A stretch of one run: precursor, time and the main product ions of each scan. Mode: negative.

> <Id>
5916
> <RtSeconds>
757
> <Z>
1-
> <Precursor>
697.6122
m/z	rel_int
61.000	31
61.004	63
61.987	100
266.728	29
302.193	67
596.180	29
//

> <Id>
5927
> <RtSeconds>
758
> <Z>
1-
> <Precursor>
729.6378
m/z	rel_int
52.945	45
58.992	42
61.007	61
61.987	100
258.287	38
340.228	39
576.117	39
//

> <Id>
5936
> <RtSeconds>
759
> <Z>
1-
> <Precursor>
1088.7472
m/z	rel_int
143.118	56
155.083	61
186.124	37
197.129	100
256.204	42
299.210	39
302.232	50
508.352	40
893.626	47
1088.741	44
//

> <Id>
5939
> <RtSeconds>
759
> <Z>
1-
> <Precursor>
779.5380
m/z	rel_int
55.073	87
88.009	88
118.136	95
190.091	87
272.769	94
289.008	100
509.671	92
519.132	90
//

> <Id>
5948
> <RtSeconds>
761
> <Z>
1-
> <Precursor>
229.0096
m/z	rel_int
229.009	100
//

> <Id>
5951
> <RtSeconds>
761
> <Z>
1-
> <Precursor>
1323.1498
m/z	rel_int
216.200	100
216.223	49
233.090	25
421.510	28
678.406	26
695.726	27
942.281	27
//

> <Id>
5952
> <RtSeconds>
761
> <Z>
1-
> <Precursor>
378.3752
m/z	rel_int
96.959	4
107.930	3
216.203	15
293.181	5
318.989	3
345.220	3
358.988	4
378.375	100
//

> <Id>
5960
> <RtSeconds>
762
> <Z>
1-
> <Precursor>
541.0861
m/z	rel_int
195.024	7
213.014	73
231.025	5
257.005	6
377.212	5
402.417	5
497.096	100
498.446	4
530.058	5
//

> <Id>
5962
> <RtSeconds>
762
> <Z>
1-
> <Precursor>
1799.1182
m/z	rel_int
200.972	42
229.576	44
637.873	44
924.633	50
1021.913	54
1799.111	100
//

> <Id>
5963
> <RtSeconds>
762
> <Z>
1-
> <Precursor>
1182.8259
m/z	rel_int
197.129	100
319.118	77
887.701	84
911.371	83
//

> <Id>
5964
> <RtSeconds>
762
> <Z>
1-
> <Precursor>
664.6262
m/z	rel_int
59.014	47
61.003	86
69.095	47
160.996	46
178.219	52
205.208	45
248.954	52
302.238	100
337.349	53
664.627	59
//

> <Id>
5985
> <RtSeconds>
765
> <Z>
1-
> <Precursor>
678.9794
m/z	rel_int
61.006	7
61.009	7
166.992	100
314.986	13
678.986	8
//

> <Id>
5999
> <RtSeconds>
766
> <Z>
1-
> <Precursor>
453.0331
m/z	rel_int
61.004	8
61.008	15
92.995	7
143.010	22
213.015	40
302.239	13
302.286	7
316.097	7
428.676	7
453.034	100
//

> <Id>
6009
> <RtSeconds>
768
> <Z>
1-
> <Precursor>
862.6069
m/z	rel_int
61.007	80
130.895	44
213.014	100
485.995	44
//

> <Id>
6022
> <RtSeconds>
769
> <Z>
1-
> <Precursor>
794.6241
m/z	rel_int
204.043	25
217.924	59
217.948	40
219.065	100
229.874	22
287.130	33
303.234	32
377.072	26
779.594	51
794.618	23
//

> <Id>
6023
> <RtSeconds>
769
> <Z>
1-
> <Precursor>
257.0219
m/z	rel_int
61.005	22
112.896	8
148.833	9
162.888	10
188.997	12
213.014	100
216.989	33
228.990	13
236.996	19
257.026	78
//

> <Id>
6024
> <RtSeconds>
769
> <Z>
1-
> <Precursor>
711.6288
m/z	rel_int
61.003	38
61.987	100
135.965	20
302.233	41
353.085	19
433.213	19
//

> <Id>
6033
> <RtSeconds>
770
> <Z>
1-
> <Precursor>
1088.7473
m/z	rel_int
92.893	30
143.119	30
155.081	64
186.124	36
197.129	100
256.203	41
282.180	31
350.140	24
704.003	25
893.616	32
//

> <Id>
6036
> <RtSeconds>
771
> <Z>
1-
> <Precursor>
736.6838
m/z	rel_int
61.002	100
169.184	49
244.001	50
610.250	57
697.343	57
//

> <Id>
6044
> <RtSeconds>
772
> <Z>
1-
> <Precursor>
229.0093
m/z	rel_int
229.009	100
//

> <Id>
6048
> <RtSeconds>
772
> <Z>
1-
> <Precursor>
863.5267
m/z	rel_int
61.003	60
213.014	100
381.192	36
//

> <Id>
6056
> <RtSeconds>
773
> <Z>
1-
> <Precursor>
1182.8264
m/z	rel_int
140.150	67
142.895	67
197.131	93
417.231	100
827.706	78
854.280	95
1124.759	71
//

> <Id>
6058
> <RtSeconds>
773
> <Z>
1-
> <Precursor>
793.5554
m/z	rel_int
61.008	85
61.012	100
63.935	55
103.919	84
177.049	45
213.207	59
399.983	49
707.843	81
//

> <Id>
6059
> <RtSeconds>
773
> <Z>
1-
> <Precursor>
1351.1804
m/z	rel_int
93.440	14
123.379	15
186.075	15
215.063	100
1351.163	19
//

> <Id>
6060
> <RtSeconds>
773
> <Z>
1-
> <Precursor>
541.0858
m/z	rel_int
50.036	4
60.922	10
195.022	12
212.992	8
213.014	92
215.050	31
257.004	7
497.097	100
512.498	6
//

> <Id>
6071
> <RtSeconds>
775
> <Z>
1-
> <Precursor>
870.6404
m/z	rel_int
61.000	17
61.003	29
212.140	14
214.794	100
214.819	37
257.022	29
442.291	16
547.005	18
623.011	15
855.686	18
//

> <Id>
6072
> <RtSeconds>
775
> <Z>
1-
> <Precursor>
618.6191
m/z	rel_int
61.001	13
128.929	9
214.774	13
214.800	83
266.249	13
268.264	39
270.303	10
618.620	100
//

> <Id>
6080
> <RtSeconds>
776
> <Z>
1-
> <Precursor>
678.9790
m/z	rel_int
96.945	3
166.992	100
201.939	3
205.085	4
217.008	12
217.034	6
231.743	4
314.987	17
627.887	4
678.978	12
//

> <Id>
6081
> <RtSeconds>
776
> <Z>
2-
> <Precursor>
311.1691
m/z	rel_int
61.012	1
98.955	1
183.011	10
184.019	2
240.987	1
244.984	1
250.992	1
271.000	1
290.984	5
311.169	100
//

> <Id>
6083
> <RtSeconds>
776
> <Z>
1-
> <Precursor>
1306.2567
m/z	rel_int
97.976	42
287.098	48
302.237	100
325.738	48
348.790	52
401.396	44
436.472	47
536.476	56
703.037	45
889.404	55
//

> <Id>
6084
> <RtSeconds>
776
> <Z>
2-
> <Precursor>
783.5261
m/z	rel_int
60.306	44
61.003	100
63.092	37
160.051	41
300.771	47
341.747	47
341.796	46
//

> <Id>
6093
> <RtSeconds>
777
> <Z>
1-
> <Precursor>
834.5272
m/z	rel_int
61.010	100
61.013	78
104.922	54
250.296	57
283.264	77
363.255	59
395.684	63
433.179	53
633.414	53
709.597	86
//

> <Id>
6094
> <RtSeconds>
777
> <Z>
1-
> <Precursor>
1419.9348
m/z	rel_int
152.995	57
218.943	16
251.201	16
253.217	42
277.217	41
279.233	100
392.911	8
415.224	14
550.224	10
667.423	8
//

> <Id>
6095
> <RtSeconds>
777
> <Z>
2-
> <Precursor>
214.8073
m/z	rel_int
116.325	13
116.995	19
128.995	26
153.128	14
166.992	43
182.859	13
194.987	100
195.005	18
197.117	13
218.928	21
//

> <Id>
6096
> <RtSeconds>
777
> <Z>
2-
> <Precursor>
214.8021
m/z	rel_int
60.654	17
119.468	11
128.994	29
160.849	11
166.992	55
167.009	13
170.069	11
194.987	100
195.005	15
218.925	34
//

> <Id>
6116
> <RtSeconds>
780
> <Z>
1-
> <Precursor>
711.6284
m/z	rel_int
61.006	30
61.987	100
302.902	15
324.804	13
//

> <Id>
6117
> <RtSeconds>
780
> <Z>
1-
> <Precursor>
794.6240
m/z	rel_int
61.010	38
61.013	37
106.003	25
219.066	100
234.295	27
292.962	29
337.415	27
651.990	33
710.330	41
779.597	35
//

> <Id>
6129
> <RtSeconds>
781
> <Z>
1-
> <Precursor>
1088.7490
m/z	rel_int
78.069	27
143.118	57
155.082	69
186.124	50
197.129	100
256.202	49
591.901	31
711.483	36
740.848	31
790.751	32
//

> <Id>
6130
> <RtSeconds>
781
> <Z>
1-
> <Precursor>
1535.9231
m/z	rel_int
152.995	27
254.942	5
277.217	29
279.233	100
280.239	7
415.224	8
712.621	6
851.426	8
1398.430	6
1467.915	14
//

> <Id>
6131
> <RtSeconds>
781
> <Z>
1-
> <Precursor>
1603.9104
m/z	rel_int
119.791	10
152.995	26
277.217	26
279.233	100
314.080	9
338.681	10
513.811	12
710.851	12
//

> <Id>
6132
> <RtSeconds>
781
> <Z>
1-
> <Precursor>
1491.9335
m/z	rel_int
144.940	18
152.995	36
253.217	41
263.126	20
279.233	100
313.886	20
415.222	23
1427.299	23
//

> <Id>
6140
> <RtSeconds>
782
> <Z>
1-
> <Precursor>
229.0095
m/z	rel_int
229.009	100
//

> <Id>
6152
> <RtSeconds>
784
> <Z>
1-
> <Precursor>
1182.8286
m/z	rel_int
100.058	75
120.848	78
200.852	78
1170.206	100
//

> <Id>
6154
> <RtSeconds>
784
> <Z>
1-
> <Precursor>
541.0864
m/z	rel_int
61.007	8
73.922	5
107.008	4
124.038	4
195.023	8
213.014	93
213.035	3
316.962	5
497.096	100
511.307	5
//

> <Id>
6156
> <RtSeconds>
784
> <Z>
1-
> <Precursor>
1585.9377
m/z	rel_int
146.199	8
152.995	21
254.944	8
279.233	100
302.238	23
415.224	8
580.143	8
712.099	13
901.445	8
1517.917	8
//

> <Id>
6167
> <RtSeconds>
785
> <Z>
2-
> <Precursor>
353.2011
m/z	rel_int
61.006	4
96.959	43
122.976	4
149.170	3
216.458	6
216.493	4
266.987	5
302.245	3
332.997	4
353.201	100
//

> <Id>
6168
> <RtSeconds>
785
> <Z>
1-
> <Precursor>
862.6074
m/z	rel_int
61.004	97
71.978	45
118.950	47
151.820	49
213.014	100
297.135	45
605.012	53
//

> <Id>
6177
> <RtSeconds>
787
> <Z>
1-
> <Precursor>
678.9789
m/z	rel_int
61.010	5
61.013	4
166.992	100
314.985	15
604.122	3
678.981	14
//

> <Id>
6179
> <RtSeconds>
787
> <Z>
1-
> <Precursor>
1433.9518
m/z	rel_int
104.931	6
152.995	36
217.011	15
234.062	6
265.218	32
279.233	100
401.210	8
415.225	17
695.471	7
982.617	7
//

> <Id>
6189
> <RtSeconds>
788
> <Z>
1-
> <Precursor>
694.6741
m/z	rel_int
61.011	23
61.014	33
302.235	100
348.403	25
//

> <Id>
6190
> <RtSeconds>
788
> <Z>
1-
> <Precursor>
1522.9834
m/z	rel_int
152.995	59
158.186	10
279.234	100
280.237	22
302.236	18
305.249	19
415.225	17
456.902	10
535.188	10
1054.997	11
//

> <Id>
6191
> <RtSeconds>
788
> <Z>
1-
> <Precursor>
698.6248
m/z	rel_int
50.697	53
51.646	52
59.047	49
61.004	100
75.415	48
98.179	56
107.472	51
141.242	59
250.530	60
//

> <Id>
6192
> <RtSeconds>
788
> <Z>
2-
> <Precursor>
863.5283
m/z	rel_int
61.002	57
61.005	63
64.579	43
73.872	42
76.815	40
193.139	40
213.014	100
487.164	46
516.744	47
830.533	41
//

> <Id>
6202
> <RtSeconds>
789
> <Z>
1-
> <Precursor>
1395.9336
m/z	rel_int
152.995	71
187.145	12
253.217	100
279.232	96
389.211	20
415.224	25
711.375	19
//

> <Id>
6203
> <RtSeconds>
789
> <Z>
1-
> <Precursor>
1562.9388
m/z	rel_int
107.995	11
146.500	12
152.995	34
173.660	12
221.211	12
279.233	100
280.238	15
303.233	12
783.974	12
798.334	12
//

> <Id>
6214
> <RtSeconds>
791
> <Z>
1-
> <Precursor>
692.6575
m/z	rel_int
214.216	62
255.319	48
276.805	50
302.230	58
692.658	100
//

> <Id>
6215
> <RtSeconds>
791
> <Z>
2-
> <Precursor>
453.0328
m/z	rel_int
53.329	6
61.012	15
61.535	6
96.483	7
143.010	25
165.007	8
213.014	42
254.377	7
318.801	8
453.034	100
//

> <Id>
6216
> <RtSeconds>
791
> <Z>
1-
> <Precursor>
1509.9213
m/z	rel_int
152.996	16
198.338	12
215.946	12
279.234	100
301.101	13
303.231	16
306.106	12
404.094	13
671.056	15
710.653	17
//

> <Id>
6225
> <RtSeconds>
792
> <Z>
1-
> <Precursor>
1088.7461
m/z	rel_int
101.071	38
143.118	41
155.081	76
186.124	38
197.128	100
256.202	38
302.183	59
508.353	37
709.172	49
1088.744	44
//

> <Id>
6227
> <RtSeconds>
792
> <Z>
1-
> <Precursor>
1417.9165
m/z	rel_int
152.995	28
227.201	21
253.217	53
279.233	100
300.895	9
389.399	11
415.227	9
756.677	10
801.418	11
1417.923	10
//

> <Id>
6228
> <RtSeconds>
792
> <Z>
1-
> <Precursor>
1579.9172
m/z	rel_int
152.995	26
253.219	21
279.233	100
280.236	10
370.104	9
414.539	10
415.225	9
711.418	15
853.441	14
1443.934	12
//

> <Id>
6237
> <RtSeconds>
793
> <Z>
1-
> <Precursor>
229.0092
m/z	rel_int
229.009	100
//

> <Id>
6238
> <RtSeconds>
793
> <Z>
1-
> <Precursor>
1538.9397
m/z	rel_int
152.995	21
204.070	3
254.945	5
279.233	100
280.237	22
337.101	3
415.225	12
853.436	9
854.442	7
1470.938	12
//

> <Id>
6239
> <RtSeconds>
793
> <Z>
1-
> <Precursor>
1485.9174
m/z	rel_int
152.995	21
217.928	7
217.949	5
279.233	100
415.225	12
573.079	4
589.592	4
613.081	4
869.430	4
1485.904	4
//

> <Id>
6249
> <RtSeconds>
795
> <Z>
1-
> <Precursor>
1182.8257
m/z	rel_int
155.082	100
296.817	85
427.193	100
902.920	88
1170.788	99
//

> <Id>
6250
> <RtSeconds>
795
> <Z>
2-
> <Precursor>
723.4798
m/z	rel_int
152.995	9
279.233	100
280.236	9
415.226	7
//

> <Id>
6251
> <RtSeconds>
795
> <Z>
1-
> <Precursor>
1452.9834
m/z	rel_int
152.995	61
153.998	8
154.999	10
279.233	100
280.236	100
281.239	43
282.243	12
415.226	12
416.226	12
417.230	10
//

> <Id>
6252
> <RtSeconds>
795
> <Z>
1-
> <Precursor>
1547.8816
m/z	rel_int
279.234	100
302.191	86
304.892	89
328.356	25
342.907	32
360.918	62
623.149	74
624.151	32
711.389	29
715.201	23
//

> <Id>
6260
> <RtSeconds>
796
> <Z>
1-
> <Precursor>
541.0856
m/z	rel_int
195.023	9
213.014	67
218.868	10
337.388	4
430.460	5
497.095	100
//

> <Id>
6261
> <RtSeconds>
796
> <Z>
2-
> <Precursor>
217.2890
m/z	rel_int
52.891	30
60.655	55
61.089	37
105.426	34
121.139	32
154.538	32
176.995	42
197.004	44
205.469	30
218.920	100
//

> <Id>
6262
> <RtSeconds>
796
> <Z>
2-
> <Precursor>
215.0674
m/z	rel_int
51.312	19
53.666	20
60.654	26
128.995	34
165.148	19
166.992	62
182.858	36
194.987	100
195.005	32
218.927	48
//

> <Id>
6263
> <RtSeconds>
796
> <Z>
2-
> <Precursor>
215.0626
m/z	rel_int
56.694	18
60.656	18
97.238	17
128.995	24
166.991	50
194.987	100
195.006	30
218.806	17
218.827	32
228.252	19
//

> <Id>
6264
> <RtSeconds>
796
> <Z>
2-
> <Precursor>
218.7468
m/z	rel_int
60.655	23
79.666	20
132.990	42
154.992	21
163.232	18
170.986	26
178.993	60
190.992	25
198.982	100
198.999	63
//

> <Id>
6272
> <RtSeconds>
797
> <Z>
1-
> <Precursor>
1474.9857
m/z	rel_int
152.995	39
279.233	100
280.237	25
305.249	13
306.252	4
415.226	16
416.229	5
433.238	7
//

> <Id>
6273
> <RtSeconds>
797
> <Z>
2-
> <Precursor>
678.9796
m/z	rel_int
60.220	5
61.012	10
82.175	5
134.840	5
166.992	100
175.004	6
177.779	6
302.191	19
314.986	16
678.983	15
//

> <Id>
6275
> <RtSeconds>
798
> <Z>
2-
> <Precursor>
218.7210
m/z	rel_int
60.721	38
61.295	27
132.990	39
154.991	37
170.987	52
178.992	56
190.994	35
198.981	100
198.999	97
217.145	97
//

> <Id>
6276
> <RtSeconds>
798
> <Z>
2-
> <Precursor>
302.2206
m/z	rel_int
60.719	52
77.183	28
138.208	30
182.756	27
217.134	100
237.392	28
257.021	79
282.981	47
//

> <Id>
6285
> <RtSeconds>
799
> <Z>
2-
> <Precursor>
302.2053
m/z	rel_int
61.012	87
89.416	44
143.236	55
174.278	50
183.903	43
216.989	79
220.993	53
256.026	73
257.022	100
282.982	62
//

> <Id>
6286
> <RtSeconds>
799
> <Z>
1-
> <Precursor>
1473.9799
m/z	rel_int
152.995	37
279.233	100
280.237	4
305.248	17
415.226	19
433.234	9
695.467	5
721.479	4
//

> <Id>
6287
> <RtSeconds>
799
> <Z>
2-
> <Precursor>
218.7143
m/z	rel_int
61.013	34
66.827	22
100.529	21
132.990	42
154.992	30
170.987	52
178.992	59
198.981	100
198.999	59
202.276	21
//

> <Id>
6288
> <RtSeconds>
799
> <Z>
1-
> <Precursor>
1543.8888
m/z	rel_int
152.696	34
230.009	31
250.253	32
279.233	100
340.726	38
355.917	94
710.760	60
//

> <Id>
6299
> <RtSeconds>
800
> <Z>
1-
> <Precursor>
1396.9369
m/z	rel_int
152.995	60
227.202	38
253.216	29
255.233	12
261.987	12
279.234	100
280.235	23
415.223	14
712.270	22
1361.802	14
//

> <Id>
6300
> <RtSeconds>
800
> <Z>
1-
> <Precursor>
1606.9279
m/z	rel_int
150.524	9
152.995	27
165.554	10
279.233	100
280.236	24
500.174	12
606.998	11
712.304	22
1435.953	13
1470.937	13
//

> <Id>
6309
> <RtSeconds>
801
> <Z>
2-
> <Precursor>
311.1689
m/z	rel_int
61.010	1
61.013	1
98.955	1
183.012	10
184.019	2
250.993	1
271.000	1
290.985	6
302.240	1
311.169	100
//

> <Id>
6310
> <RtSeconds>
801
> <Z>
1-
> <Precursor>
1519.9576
m/z	rel_int
113.272	9
120.581	8
152.995	19
279.233	100
281.250	26
415.226	17
675.616	10
710.710	13
949.160	12
1080.124	10
//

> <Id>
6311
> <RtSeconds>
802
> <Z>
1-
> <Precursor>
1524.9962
m/z	rel_int
152.995	45
166.291	7
167.987	7
216.654	30
279.233	100
280.236	33
307.264	22
415.225	19
//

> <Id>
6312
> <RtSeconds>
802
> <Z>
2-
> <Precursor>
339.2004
m/z	rel_int
60.749	3
85.735	2
183.011	11
216.625	4
216.649	4
278.987	4
290.987	3
298.994	4
318.981	5
339.200	100
//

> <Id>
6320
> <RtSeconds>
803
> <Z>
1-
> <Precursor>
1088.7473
m/z	rel_int
101.071	38
143.118	41
155.082	50
186.125	43
197.129	100
282.181	37
302.189	91
348.306	34
709.792	50
893.634	42
//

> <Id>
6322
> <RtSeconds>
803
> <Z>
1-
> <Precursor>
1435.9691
m/z	rel_int
152.995	41
265.216	8
267.233	27
279.233	100
403.227	5
415.229	22
433.236	7
695.468	7
711.776	6
1307.189	5
//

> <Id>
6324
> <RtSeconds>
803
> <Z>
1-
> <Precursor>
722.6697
m/z	rel_int
61.003	59
145.847	30
194.018	34
236.742	36
279.233	100
533.904	36
557.133	35
670.581	32
703.302	33
//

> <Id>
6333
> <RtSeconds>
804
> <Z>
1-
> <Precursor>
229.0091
m/z	rel_int
229.009	100
//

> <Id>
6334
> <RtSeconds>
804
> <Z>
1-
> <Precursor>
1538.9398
m/z	rel_int
152.995	25
254.944	5
279.233	100
280.236	27
302.241	4
415.226	10
853.445	7
854.439	6
1470.962	12
//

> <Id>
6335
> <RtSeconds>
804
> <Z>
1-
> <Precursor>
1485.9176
m/z	rel_int
152.995	19
214.954	3
279.233	100
304.073	4
415.226	14
711.294	4
711.417	5
869.407	5
948.438	3
1485.914	6
//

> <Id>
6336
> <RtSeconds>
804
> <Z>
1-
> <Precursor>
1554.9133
m/z	rel_int
152.995	21
279.233	100
280.236	16
302.185	13
415.224	8
711.414	10
853.436	9
1131.114	7
1470.968	7
1478.238	7
//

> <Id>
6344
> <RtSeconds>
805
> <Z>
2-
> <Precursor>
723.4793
m/z	rel_int
152.995	10
217.298	3
279.233	100
280.236	8
415.227	6
//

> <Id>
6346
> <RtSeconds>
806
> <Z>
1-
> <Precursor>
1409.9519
m/z	rel_int
124.072	10
152.995	52
241.216	38
256.088	10
279.233	100
377.213	10
415.225	21
471.554	11
709.894	15
1277.424	10
//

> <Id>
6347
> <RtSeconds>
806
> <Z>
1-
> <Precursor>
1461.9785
m/z	rel_int
152.995	42
225.908	7
279.233	100
293.249	14
377.913	5
415.224	19
433.227	7
493.209	6
695.468	7
934.184	5
//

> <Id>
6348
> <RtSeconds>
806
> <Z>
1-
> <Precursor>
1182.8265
m/z	rel_int
197.129	78
273.262	73
286.779	74
706.193	100
749.119	72
1004.751	72
//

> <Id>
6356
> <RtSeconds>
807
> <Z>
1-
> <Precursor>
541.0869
m/z	rel_int
61.011	8
61.014	6
195.025	9
213.014	73
302.186	8
435.261	5
497.096	100
//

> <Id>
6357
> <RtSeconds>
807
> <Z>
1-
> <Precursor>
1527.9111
m/z	rel_int
152.995	24
279.233	100
280.236	10
1141.420	8
//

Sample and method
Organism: Mus musculus
Acquired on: Thermo Q Exactive HF-X Orbitrap
Extract: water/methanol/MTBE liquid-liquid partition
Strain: C57BL/6J
Genotype: wild type
Method: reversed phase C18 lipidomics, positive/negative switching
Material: liver
Sample: experimental factor(s): p53 +/+
Data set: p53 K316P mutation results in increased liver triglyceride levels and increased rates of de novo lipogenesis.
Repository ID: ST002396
